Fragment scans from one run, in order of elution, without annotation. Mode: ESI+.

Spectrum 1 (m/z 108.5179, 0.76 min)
peak_mz = { 77.000, 77.999, 82.964, 82.997, 86.007, 87.004, 88.007, 88.024, 90.940, 95.010, 95.878, 96.009, 98.015, 99.014, 99.951, 104.021, 105.016, 105.047 };
height = { 47, 204, 46, 58, 220, 999, 55, 43, 49, 56, 48, 280, 150, 97, 71, 52, 48, 67 };

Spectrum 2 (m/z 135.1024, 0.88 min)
peak_mz = { 88.020, 89.059, 89.070, 98.974, 107.047, 109.073, 115.062, 116.079, 117.058, 117.090, 135.101 };
height = { 410, 641, 364, 375, 283, 306, 208, 502, 294, 543, 999 };

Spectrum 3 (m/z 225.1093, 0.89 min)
peak_mz = { 79.979, 91.054, 106.136, 109.062, 114.951, 141.967, 151.047, 160.990, 163.114, 167.066, 167.111, 183.031, 203.047, 206.069, 207.115, 207.141, 209.122, 225.111 };
height = { 477, 549, 621, 531, 522, 513, 540, 882, 486, 567, 540, 729, 567, 594, 603, 999, 594, 864 };

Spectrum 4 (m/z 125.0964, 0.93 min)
peak_mz = { 78.112, 78.928, 78.995, 80.048, 84.962, 91.052, 97.067, 106.936, 106.994, 107.088, 108.085, 125.096 };
height = { 306, 364, 145, 228, 291, 271, 306, 349, 286, 209, 315, 999 };

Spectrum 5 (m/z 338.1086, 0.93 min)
peak_mz = { 125.000, 139.059, 141.094, 143.108, 149.063, 151.044, 156.087, 178.063, 181.086, 183.099, 265.846, 279.026, 279.089, 291.149, 292.174, 294.203, 322.121, 338.106 };
height = { 216, 193, 216, 223, 219, 236, 203, 196, 196, 393, 203, 226, 206, 180, 216, 200, 219, 999 };

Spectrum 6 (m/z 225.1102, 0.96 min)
peak_mz = { 105.080, 114.093, 114.121, 116.057, 119.084, 125.064, 125.097, 126.990, 139.042, 157.094, 161.058, 164.133, 197.088, 204.059, 206.092, 207.061, 207.105, 225.109 };
height = { 155, 452, 180, 185, 165, 194, 185, 197, 155, 194, 311, 174, 168, 185, 200, 182, 161, 999 };

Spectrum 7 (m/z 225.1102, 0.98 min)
peak_mz = { 90.060, 95.050, 99.049, 99.081, 114.091, 123.045, 139.075, 144.073, 155.070, 159.973, 161.081, 163.108, 166.056, 184.106, 192.033, 208.146, 209.072, 225.108 };
height = { 278, 258, 226, 242, 258, 302, 238, 226, 250, 250, 238, 234, 238, 314, 266, 270, 254, 999 };

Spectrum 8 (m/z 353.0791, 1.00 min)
peak_mz = { 101.110, 114.093, 129.075, 143.103, 164.123, 178.071, 182.083, 183.102, 186.074, 192.940, 195.062, 198.763, 207.017, 228.033, 241.109, 277.126, 278.080, 300.831 };
height = { 413, 279, 380, 340, 430, 346, 363, 999, 346, 290, 285, 279, 340, 424, 346, 335, 296, 290 };

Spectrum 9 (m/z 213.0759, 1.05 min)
peak_mz = { 79.055, 107.049, 125.995, 144.030, 149.062, 150.060, 151.042, 152.101, 153.056, 155.072, 163.040, 165.055, 167.071, 177.055, 182.056, 187.126, 195.067, 195.100 };
height = { 439, 601, 345, 351, 622, 539, 805, 371, 570, 356, 366, 774, 711, 518, 445, 356, 999, 873 };

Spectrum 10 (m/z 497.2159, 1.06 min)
peak_mz = { 133.050, 149.069, 157.127, 163.055, 165.153, 182.059, 185.082, 186.087, 208.074, 239.098, 297.088, 313.147, 321.098, 336.160, 337.104, 338.105, 339.112, 365.169 };
height = { 113, 69, 64, 54, 54, 58, 311, 61, 54, 54, 77, 58, 56, 60, 999, 211, 68, 59 };

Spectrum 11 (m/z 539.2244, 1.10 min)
peak_mz = { 143.106, 154.121, 195.154, 200.072, 223.122, 225.112, 226.111, 281.089, 293.093, 321.052, 328.043, 329.134, 337.105, 337.150, 347.148, 365.145, 377.160, 426.072 };
height = { 102, 105, 110, 102, 93, 245, 157, 87, 112, 115, 112, 121, 999, 154, 91, 157, 124, 90 };

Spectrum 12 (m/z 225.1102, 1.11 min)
peak_mz = { 90.054, 95.086, 127.078, 139.075, 153.057, 153.091, 169.052, 170.056, 179.073, 180.189, 189.116, 194.093, 199.064, 203.083, 204.090, 207.096, 207.138, 225.108 };
height = { 379, 343, 439, 373, 367, 367, 355, 367, 367, 470, 385, 554, 391, 379, 349, 385, 722, 999 };

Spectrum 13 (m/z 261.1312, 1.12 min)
peak_mz = { 95.050, 95.082, 99.042, 115.072, 137.129, 145.024, 149.101, 151.076, 151.118, 161.097, 171.975, 173.045, 180.101, 197.114, 197.150, 227.101, 241.051, 245.148 };
height = { 907, 869, 765, 726, 869, 817, 947, 739, 999, 817, 907, 817, 843, 778, 752, 959, 856, 726 };

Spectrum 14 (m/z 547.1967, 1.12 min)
peak_mz = { 118.092, 189.004, 199.072, 233.081, 234.129, 235.091, 246.039, 259.042, 284.160, 326.999, 330.138, 337.104, 338.102, 339.122, 370.121, 374.082, 389.153, 469.179 };
height = { 115, 103, 104, 157, 104, 110, 131, 125, 110, 111, 108, 999, 239, 184, 108, 108, 205, 117 };

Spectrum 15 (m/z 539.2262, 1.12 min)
peak_mz = { 141.094, 215.104, 225.113, 246.039, 252.123, 269.049, 283.149, 314.161, 329.052, 337.104, 338.110, 339.103, 346.881, 365.142, 377.131, 388.083, 439.130, 497.112 };
height = { 152, 138, 394, 131, 135, 148, 172, 145, 135, 999, 443, 135, 138, 162, 160, 143, 135, 135 };

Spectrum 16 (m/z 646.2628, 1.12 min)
peak_mz = { 149.061, 150.072, 167.065, 223.090, 286.168, 314.272, 315.123, 317.135, 331.117, 334.134, 337.105, 388.890, 413.066, 458.936, 484.175, 503.113, 523.179, 526.599 };
height = { 999, 197, 149, 139, 187, 248, 503, 223, 167, 131, 372, 185, 139, 134, 142, 137, 207, 197 };

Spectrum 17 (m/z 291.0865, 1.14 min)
peak_mz = { 101.062, 102.136, 123.044, 132.102, 139.037, 140.041, 147.045, 163.035, 165.057, 183.066, 185.081, 193.093, 207.066, 221.119, 239.095, 245.223, 255.116, 273.166 };
height = { 255, 227, 282, 248, 999, 238, 348, 272, 303, 248, 227, 231, 358, 351, 282, 220, 317, 224 };

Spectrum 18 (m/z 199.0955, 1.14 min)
peak_mz = { 86.062, 91.058, 123.052, 139.072, 139.946, 140.049, 141.099, 153.106, 155.008, 155.068, 171.069, 179.080, 183.108, 188.087, 192.086, 195.242, 197.044, 199.095 };
height = { 378, 335, 354, 306, 359, 559, 296, 330, 291, 311, 368, 354, 574, 296, 320, 301, 311, 999 };

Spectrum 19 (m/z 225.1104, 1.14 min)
peak_mz = { 85.027, 99.048, 114.090, 133.021, 153.057, 165.059, 165.133, 169.122, 172.048, 173.051, 178.028, 190.135, 191.095, 195.065, 205.202, 207.132, 209.153, 225.107 };
height = { 154, 157, 164, 159, 145, 140, 142, 173, 145, 147, 169, 169, 185, 138, 150, 263, 147, 999 };

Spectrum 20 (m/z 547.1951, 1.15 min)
peak_mz = { 125.091, 137.027, 149.058, 191.043, 205.105, 233.078, 237.104, 245.049, 267.138, 313.006, 337.104, 338.118, 345.157, 373.156, 385.077, 416.135, 437.140, 501.095 };
height = { 114, 121, 95, 123, 101, 131, 123, 100, 108, 114, 999, 245, 190, 96, 126, 96, 105, 96 };

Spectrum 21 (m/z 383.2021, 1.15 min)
peak_mz = { 135.104, 143.113, 165.090, 169.075, 173.053, 181.089, 183.100, 184.105, 190.999, 195.054, 221.081, 223.098, 225.070, 225.113, 233.008, 241.007, 267.151, 282.116 };
height = { 295, 300, 370, 314, 314, 281, 502, 352, 286, 286, 305, 999, 563, 591, 375, 347, 310, 305 };

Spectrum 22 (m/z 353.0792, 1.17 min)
peak_mz = { 125.060, 145.051, 145.120, 150.134, 177.109, 183.097, 193.093, 195.060, 202.110, 215.069, 237.052, 255.025, 268.068, 305.174, 310.094, 333.095, 351.211, 353.079 };
height = { 326, 337, 283, 294, 460, 999, 449, 305, 294, 342, 305, 320, 342, 283, 363, 299, 299, 358 };

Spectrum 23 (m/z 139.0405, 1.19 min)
peak_mz = { 81.070, 91.051, 93.033, 95.087, 97.066, 110.074, 111.044, 111.891, 112.988, 116.969, 121.038, 121.976, 122.026, 126.051, 129.134, 130.042, 136.060, 139.038 };
height = { 93, 90, 213, 75, 90, 91, 416, 117, 72, 78, 90, 70, 101, 126, 80, 118, 114, 999 };

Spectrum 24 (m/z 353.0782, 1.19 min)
peak_mz = { 97.042, 114.095, 175.096, 183.100, 195.064, 204.076, 223.060, 230.089, 254.042, 255.086, 259.099, 273.071, 289.053, 307.784, 313.070, 317.220, 331.186, 351.133 };
height = { 264, 231, 300, 999, 414, 329, 227, 231, 341, 215, 240, 219, 227, 264, 231, 260, 240, 292 };

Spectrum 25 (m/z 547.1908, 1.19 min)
peak_mz = { 123.093, 149.060, 163.053, 180.953, 197.038, 225.107, 233.073, 234.156, 243.058, 246.077, 309.088, 321.059, 336.274, 337.104, 337.147, 337.263, 338.106, 388.114 };
height = { 105, 187, 108, 108, 105, 147, 182, 100, 105, 108, 105, 112, 107, 999, 232, 107, 182, 112 };

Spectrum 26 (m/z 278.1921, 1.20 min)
peak_mz = { 91.052, 111.900, 117.070, 123.080, 125.095, 131.064, 136.079, 143.125, 159.127, 160.864, 166.090, 169.122, 187.112, 203.089, 213.117, 217.085, 233.131, 261.006 };
height = { 799, 824, 849, 774, 799, 887, 712, 799, 999, 899, 749, 724, 724, 749, 774, 712, 962, 936 };

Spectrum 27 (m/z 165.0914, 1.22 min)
peak_mz = { 84.964, 100.994, 105.032, 107.122, 120.077, 125.095, 125.986, 132.049, 137.099, 144.004, 149.065, 149.086, 152.045 };
height = { 462, 240, 999, 351, 925, 509, 518, 574, 361, 629, 796, 416, 786 };

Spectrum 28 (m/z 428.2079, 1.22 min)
peak_mz = { 114.115, 115.097, 125.051, 149.062, 150.064, 159.104, 171.098, 173.079, 181.052, 207.101, 211.105, 217.073, 227.043, 227.092, 229.077, 251.092, 253.014, 342.099 };
height = { 388, 796, 433, 999, 757, 528, 484, 426, 395, 585, 388, 388, 414, 382, 433, 382, 382, 484 };

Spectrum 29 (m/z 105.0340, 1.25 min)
peak_mz = { 79.267, 105.035 };
height = { 314, 999 };

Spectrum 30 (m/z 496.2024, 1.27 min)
peak_mz = { 133.050, 153.057, 170.056, 185.082, 186.084, 206.983, 211.102, 281.098, 299.124, 307.156, 317.127, 336.255, 337.103, 337.185, 338.109, 339.112, 347.128, 348.144 };
height = { 168, 60, 74, 452, 71, 62, 61, 88, 61, 63, 82, 61, 999, 61, 179, 71, 78, 88 };

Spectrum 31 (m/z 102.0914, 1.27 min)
peak_mz = { 79.021, 84.960, 88.024, 88.112, 97.028, 100.031, 102.091 };
height = { 321, 174, 999, 96, 335, 252, 472 };

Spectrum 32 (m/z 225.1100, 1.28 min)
peak_mz = { 92.988, 95.084, 107.080, 114.097, 123.051, 123.084, 139.009, 143.113, 163.113, 167.069, 168.112, 169.085, 171.118, 196.118, 196.137, 200.984, 207.099, 225.108 };
height = { 373, 385, 337, 457, 379, 397, 367, 349, 445, 361, 361, 463, 355, 445, 373, 367, 427, 999 };

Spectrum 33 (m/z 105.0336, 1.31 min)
peak_mz = { 79.016, 87.060, 105.037 };
height = { 415, 310, 999 };

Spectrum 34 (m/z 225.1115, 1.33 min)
peak_mz = { 87.048, 131.089, 138.102, 139.082, 146.053, 149.062, 149.096, 151.076, 153.089, 166.121, 167.101, 181.052, 185.032, 197.070, 207.112, 207.132, 215.080, 225.110 };
height = { 257, 234, 266, 298, 280, 266, 280, 266, 307, 257, 275, 564, 289, 316, 289, 321, 321, 999 };

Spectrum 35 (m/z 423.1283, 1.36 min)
peak_mz = { 125.024, 134.987, 139.042, 139.073, 165.056, 169.078, 180.990, 207.066, 224.108, 227.173, 265.018, 281.105, 291.086, 292.093, 309.037, 337.095, 354.243, 394.062 };
height = { 193, 215, 196, 231, 289, 209, 235, 206, 324, 215, 231, 212, 999, 360, 225, 231, 244, 215 };

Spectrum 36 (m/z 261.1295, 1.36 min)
peak_mz = { 83.047, 115.089, 124.995, 125.098, 132.100, 135.121, 141.092, 151.072, 162.054, 197.943, 205.145, 209.121, 231.065, 233.068, 239.208, 243.160, 249.048, 261.129 };
height = { 414, 382, 401, 458, 484, 395, 395, 369, 465, 363, 369, 465, 401, 395, 465, 426, 458, 999 };

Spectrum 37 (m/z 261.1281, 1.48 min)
peak_mz = { 86.095, 99.045, 121.107, 125.100, 137.024, 149.062, 156.992, 181.038, 189.089, 190.036, 209.128, 225.113, 225.184, 242.141, 242.181, 245.101, 245.123, 261.131 };
height = { 217, 243, 264, 279, 246, 206, 206, 221, 221, 206, 214, 329, 279, 214, 217, 235, 235, 999 };

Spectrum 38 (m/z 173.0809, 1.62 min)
peak_mz = { 93.071, 95.979, 99.044, 109.064, 112.087, 119.088, 127.080, 128.014, 137.058, 137.099, 139.085, 154.055, 155.066, 155.108, 155.137, 156.100, 157.088, 173.080 };
height = { 250, 215, 245, 276, 237, 314, 422, 250, 999, 375, 276, 211, 551, 818, 284, 254, 293, 603 };

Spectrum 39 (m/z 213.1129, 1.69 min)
peak_mz = { 87.936, 96.096, 105.032, 106.042, 107.083, 110.045, 111.048, 113.096, 127.017, 133.083, 150.064, 152.065, 154.057, 155.071, 170.116, 181.041, 191.800, 195.101 };
height = { 687, 822, 885, 760, 802, 906, 697, 781, 833, 708, 999, 760, 676, 916, 676, 760, 645, 958 };

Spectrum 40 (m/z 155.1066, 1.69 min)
peak_mz = { 95.055, 95.083, 97.065, 99.081, 109.067, 109.100, 111.046, 113.005, 113.060, 113.979, 118.153, 127.116, 136.061, 137.058, 137.120, 141.052, 153.027, 155.106 };
height = { 515, 459, 580, 500, 467, 564, 427, 539, 419, 467, 403, 757, 636, 999, 507, 387, 419, 975 };

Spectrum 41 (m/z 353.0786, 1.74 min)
peak_mz = { 137.062, 139.075, 144.979, 165.054, 172.040, 183.101, 190.102, 197.084, 223.096, 257.141, 259.122, 269.068, 285.039, 286.060, 307.070, 315.110, 351.133, 353.078 };
height = { 410, 417, 404, 430, 357, 642, 410, 701, 397, 397, 370, 364, 357, 397, 443, 370, 417, 999 };

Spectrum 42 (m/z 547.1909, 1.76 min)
peak_mz = { 133.044, 149.065, 149.854, 180.066, 204.130, 225.116, 233.081, 276.141, 286.127, 331.161, 336.252, 336.828, 337.104, 338.111, 344.141, 365.128, 369.133, 418.686 };
height = { 86, 93, 101, 102, 119, 85, 200, 89, 111, 114, 82, 91, 999, 250, 93, 91, 91, 80 };

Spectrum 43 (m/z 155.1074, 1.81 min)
peak_mz = { 93.071, 95.053, 97.071, 99.048, 101.064, 105.037, 109.060, 109.098, 119.090, 123.034, 124.050, 128.086, 128.108, 128.149, 133.056, 139.078, 140.037, 155.110 };
height = { 496, 393, 425, 342, 438, 335, 335, 367, 329, 393, 348, 354, 374, 412, 477, 342, 522, 999 };

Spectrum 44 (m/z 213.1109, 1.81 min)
peak_mz = { 85.066, 93.073, 95.053, 99.075, 106.060, 109.077, 113.026, 125.985, 131.086, 135.078, 140.046, 149.100, 150.064, 168.074, 177.092, 179.107, 195.106, 213.109 };
height = { 429, 483, 637, 409, 516, 449, 469, 442, 463, 483, 416, 724, 999, 456, 416, 523, 744, 456 };

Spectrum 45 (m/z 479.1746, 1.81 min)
peak_mz = { 115.038, 127.042, 132.110, 167.073, 170.057, 178.062, 185.081, 197.082, 209.083, 216.130, 223.096, 227.090, 263.090, 281.102, 282.104, 299.104, 311.108, 378.138 };
height = { 235, 228, 222, 353, 228, 289, 764, 436, 908, 238, 250, 570, 372, 999, 305, 417, 384, 247 };

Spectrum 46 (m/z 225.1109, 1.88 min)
peak_mz = { 81.074, 93.038, 123.080, 127.080, 139.040, 149.050, 149.097, 151.081, 166.054, 167.062, 179.078, 181.087, 183.134, 192.039, 197.075, 209.115, 213.056, 225.111 };
height = { 359, 473, 479, 413, 335, 383, 317, 383, 389, 323, 502, 437, 389, 365, 335, 341, 413, 999 };

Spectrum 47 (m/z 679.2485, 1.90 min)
peak_mz = { 102.889, 145.053, 169.024, 192.075, 195.062, 205.160, 283.045, 316.123, 337.104, 338.097, 356.071, 365.137, 366.137, 385.183, 425.047, 503.229, 549.176, 600.194 };
height = { 84, 77, 75, 85, 89, 95, 76, 136, 259, 77, 84, 999, 139, 84, 89, 84, 80, 90 };

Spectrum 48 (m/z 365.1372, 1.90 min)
peak_mz = { 87.061, 112.068, 122.079, 133.108, 135.081, 167.074, 168.074, 184.157, 191.131, 212.140, 278.193, 285.092, 291.109, 312.195, 328.156, 330.178, 347.144, 365.134 };
height = { 288, 245, 241, 264, 241, 824, 303, 299, 257, 272, 284, 237, 233, 272, 233, 229, 233, 999 };

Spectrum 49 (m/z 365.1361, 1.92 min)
peak_mz = { 123.044, 127.080, 139.035, 169.047, 185.083, 186.092, 207.093, 209.056, 211.099, 217.043, 239.027, 268.071, 272.096, 300.059, 309.202, 329.128, 348.311, 365.134 };
height = { 182, 172, 269, 151, 149, 302, 172, 151, 174, 184, 169, 172, 174, 164, 195, 151, 154, 999 };

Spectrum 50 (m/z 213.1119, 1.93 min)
peak_mz = { 95.049, 95.089, 96.084, 105.031, 106.040, 122.105, 125.995, 137.056, 150.065, 153.091, 157.102, 167.068, 169.083, 191.040, 195.101, 196.103, 196.129, 213.109 };
height = { 380, 392, 429, 386, 405, 454, 405, 386, 564, 650, 411, 741, 392, 398, 999, 705, 392, 846 };

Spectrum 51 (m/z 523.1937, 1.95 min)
peak_mz = { 179.068, 181.060, 185.080, 209.079, 259.045, 265.106, 267.125, 276.181, 291.083, 292.088, 317.115, 334.021, 337.106, 338.106, 338.142, 338.147, 365.130, 485.346 };
height = { 80, 78, 110, 284, 100, 87, 75, 75, 173, 84, 122, 74, 999, 145, 76, 86, 74, 82 };

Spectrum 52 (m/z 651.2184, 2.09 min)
peak_mz = { 137.064, 214.157, 227.140, 241.020, 269.150, 272.113, 307.108, 307.163, 308.116, 325.158, 337.108, 337.163, 338.110, 339.116, 339.142, 350.184, 479.153, 649.191 };
height = { 59, 57, 65, 57, 61, 68, 64, 59, 58, 64, 999, 99, 347, 129, 71, 58, 56, 77 };

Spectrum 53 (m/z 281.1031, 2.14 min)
peak_mz = { 127.036, 176.056, 192.089, 207.100, 207.152, 211.096, 219.061, 223.134, 232.056, 247.127, 253.099, 259.049, 259.122, 260.089, 261.132, 263.088, 265.153, 268.067 };
height = { 999, 546, 703, 447, 440, 519, 460, 440, 519, 651, 440, 592, 460, 506, 453, 539, 769, 841 };

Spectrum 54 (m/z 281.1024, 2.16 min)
peak_mz = { 127.037, 129.073, 151.108, 157.065, 185.081, 187.101, 207.104, 219.098, 223.068, 225.048, 234.114, 235.097, 259.061, 263.092, 264.102, 265.143, 268.069, 279.209 };
height = { 634, 425, 419, 664, 455, 425, 449, 700, 473, 646, 431, 485, 646, 574, 586, 652, 999, 502 };

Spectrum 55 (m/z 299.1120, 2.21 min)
peak_mz = { 88.116, 99.045, 104.088, 110.979, 185.086, 199.069, 203.069, 209.085, 223.059, 233.242, 234.080, 247.133, 259.063, 268.069, 277.079, 283.069, 283.172, 292.039 };
height = { 210, 325, 219, 219, 314, 222, 340, 288, 230, 219, 268, 248, 239, 999, 452, 210, 308, 210 };

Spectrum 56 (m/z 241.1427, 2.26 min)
peak_mz = { 97.030, 99.046, 111.080, 123.080, 127.075, 127.100, 151.106, 163.068, 164.121, 165.098, 167.103, 175.028, 181.088, 207.140, 222.111, 223.138, 225.143, 241.140 };
height = { 146, 146, 253, 236, 156, 206, 154, 148, 148, 154, 164, 154, 179, 323, 146, 253, 181, 999 };

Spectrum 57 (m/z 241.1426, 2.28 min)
peak_mz = { 83.071, 101.060, 113.067, 125.090, 127.076, 141.096, 149.101, 165.092, 167.113, 179.069, 179.105, 181.128, 195.101, 197.132, 223.138, 223.147, 225.146, 241.140 };
height = { 220, 326, 290, 197, 284, 214, 476, 200, 231, 220, 214, 203, 281, 349, 307, 346, 310, 999 };

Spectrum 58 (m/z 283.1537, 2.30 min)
peak_mz = { 95.090, 123.118, 127.040, 141.089, 147.081, 149.940, 165.090, 169.032, 207.141, 209.114, 225.108, 247.098, 247.129, 249.110, 265.105, 265.141, 267.159, 283.151 };
height = { 162, 138, 158, 219, 172, 140, 143, 134, 143, 189, 140, 202, 175, 219, 151, 332, 294, 999 };

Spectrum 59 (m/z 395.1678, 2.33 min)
peak_mz = { 105.072, 127.042, 141.090, 155.078, 172.082, 185.114, 192.079, 193.093, 209.079, 210.080, 211.094, 317.203, 367.190, 377.328, 380.182, 392.140, 393.211, 395.162 };
height = { 87, 89, 108, 88, 86, 123, 82, 91, 999, 115, 249, 82, 86, 151, 84, 83, 504, 91 };

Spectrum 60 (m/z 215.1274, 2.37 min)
peak_mz = { 123.087, 125.097, 127.112, 129.058, 137.097, 141.056, 151.110, 155.120, 168.072, 173.077, 180.080, 188.085, 189.059, 197.078, 197.117, 198.123, 199.098, 210.921 };
height = { 410, 730, 877, 372, 448, 429, 403, 455, 448, 378, 384, 467, 429, 557, 999, 384, 634, 461 };

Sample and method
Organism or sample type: Homo sapiens
MS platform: maXis
Preparation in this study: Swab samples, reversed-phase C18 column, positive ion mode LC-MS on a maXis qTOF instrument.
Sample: material: swab, nose; method: C18 column, positive mode, maXis
Dataset: Surferbiome Morocco
